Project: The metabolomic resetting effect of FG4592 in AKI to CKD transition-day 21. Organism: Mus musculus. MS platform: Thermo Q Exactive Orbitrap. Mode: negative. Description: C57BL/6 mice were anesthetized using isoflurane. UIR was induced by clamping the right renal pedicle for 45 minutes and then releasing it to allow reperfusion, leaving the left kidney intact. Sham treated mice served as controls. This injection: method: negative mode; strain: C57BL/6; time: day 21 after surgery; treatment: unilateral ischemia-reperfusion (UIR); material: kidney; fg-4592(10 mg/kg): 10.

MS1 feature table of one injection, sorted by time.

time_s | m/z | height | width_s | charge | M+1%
464 | 289.825 | 3.4e4 | 3 | - | -
464 | 254.140 | 5.1e5 | 4 | 1 | 14
464 | 208.917 | 3.6e5 | 4 | - | -
464 | 148.039 | 2.3e5 | 3 | - | -
464 | 198.888 | 4.9e4 | 4 | - | -
464 | 291.823 | 3.5e4 | 3 | - | -
465 | 183.004 | 6.4e4 | 7 | - | -
465 | 602.228 | 3.5e4 | 5 | - | -
466 | 288.931 | 4.2e4 | 4 | - | -
466 | 286.935 | 1.1e5 | 4 | - | -
466 | 313.954 | 8.1e4 | 4 | - | -
466 | 284.938 | 7.9e4 | 4 | - | -
466 | 311.957 | 7.6e4 | 4 | - | -
466 | 385.187 | 6.7e4 | 4 | - | -
466 | 409.060 | 5.0e4 | 4 | - | -
467 | 435.224 | 9.6e4 | 6 | 1 | 21
467 | 424.156 | 6.2e4 | 4 | - | -
468 | 498.202 | 6.4e4 | 3 | 1 | 27
468 | 390.160 | 5.7e4 | 13 | - | -
468 | 162.019 | 1.6e5 | 10 | - | -
469 | 279.081 | 1.2e5 | 3 | - | -
469 | 235.953 | 5.7e4 | 17 | - | -
469 | 277.066 | 4.4e4 | 3 | - | -
469 | 196.061 | 1.7e5 | 3 | - | -
469 | 417.120 | 1.3e5 | 6 | 1 | 25
470 | 116.070 | 6.6e5 | 6 | - | -
470 | 134.046 | 5.0e5 | 23 | - | -
470 | 308.126 | 9.3e4 | 4 | - | -
470 | 341.124 | 5.9e4 | 4 | - | -
471 | 158.081 | 4.1e5 | 73 | - | -
471 | 130.050 | 2.5e5 | 13 | - | -
471 | 375.960 | 1.7e5 | 3 | - | -
471 | 203.128 | 6.6e4 | 9 | - | -
471 | 287.166 | 4.3e4 | 14 | - | -
472 | 358.970 | 5.6e5 | 3 | 1 | 9
472 | 371.966 | 5.3e5 | 4 | 1 | 10
472 | 350.938 | 1.5e5 | 3 | - | -
472 | 310.968 | 8.1e4 | 3 | - | -
472 | 308.971 | 8.1e4 | 3 | - | -
472 | 496.985 | 4.7e4 | 3 | - | -
